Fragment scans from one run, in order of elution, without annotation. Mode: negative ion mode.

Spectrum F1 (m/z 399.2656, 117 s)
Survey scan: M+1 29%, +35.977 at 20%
321.292 100
307.273 40
59.013 20
61.987 20
74.022 20
111.054 20
238.250 20
262.024 20
264.262 20
309.291 20

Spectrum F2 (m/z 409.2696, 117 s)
78.962 100
61.990 67
110.986 67
152.993 33
209.099 33
255.238 33
321.287 33
365.280 33
377.233 33

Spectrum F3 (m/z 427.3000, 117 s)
61.989 100
349.324 93
409.274 68
393.303 54
280.296 41
381.308 41
74.026 27
353.055 27
391.002 27
99.059 14

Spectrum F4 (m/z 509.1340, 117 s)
393.303 100
281.252 60
349.313 60
169.099 40
287.131 40
353.042 40
376.036 40
114.037 20
255.117 20
302.051 20

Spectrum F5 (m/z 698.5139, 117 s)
281.250 100
253.211 67
279.236 67
253.222 33
287.131 33
393.306 33
509.300 33
536.490 33

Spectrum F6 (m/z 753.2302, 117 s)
698.503 100
279.227 40
281.250 40
387.091 40
699.514 40
703.563 40
169.101 20
253.220 20
269.247 20
303.227 20

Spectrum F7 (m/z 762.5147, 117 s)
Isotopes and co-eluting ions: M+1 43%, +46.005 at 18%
688.542 100
688.497 60
327.235 27
255.236 16
301.222 16
329.254 16
698.518 16
253.213 11
283.242 11
303.232 11

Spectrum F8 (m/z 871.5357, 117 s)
792.530 100
871.527 99
688.501 50
688.523 50
688.545 50
797.574 50
866.519 50
255.222 25
730.559 25
742.518 25

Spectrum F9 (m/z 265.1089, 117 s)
96.961 100
77.042 30
61.989 19
121.028 18
63.961 7
78.957 7
79.954 7
115.035 7
238.081 7

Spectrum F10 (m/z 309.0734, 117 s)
147.047 100
96.963 75
165.055 75
59.015 50
61.987 25
77.042 25
79.954 25
103.053 25
115.037 25
115.046 25

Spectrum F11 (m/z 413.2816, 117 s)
335.299 100
335.317 100
375.039 100
61.991 60
353.044 60
367.294 60
379.288 60
59.016 40
266.285 40
278.288 40

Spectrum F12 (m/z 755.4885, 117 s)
281.250 100
673.486 80
335.299 60
755.481 60
367.289 40
375.034 40
673.504 40
61.988 20
282.247 20
335.283 20

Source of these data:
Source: Homo sapiens
Mass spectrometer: ABI Sciex 6600 TripleTOF
Strain: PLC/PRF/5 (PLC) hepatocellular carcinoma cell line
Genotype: circLARP2 knockout
Material: Cultured cells
Sample: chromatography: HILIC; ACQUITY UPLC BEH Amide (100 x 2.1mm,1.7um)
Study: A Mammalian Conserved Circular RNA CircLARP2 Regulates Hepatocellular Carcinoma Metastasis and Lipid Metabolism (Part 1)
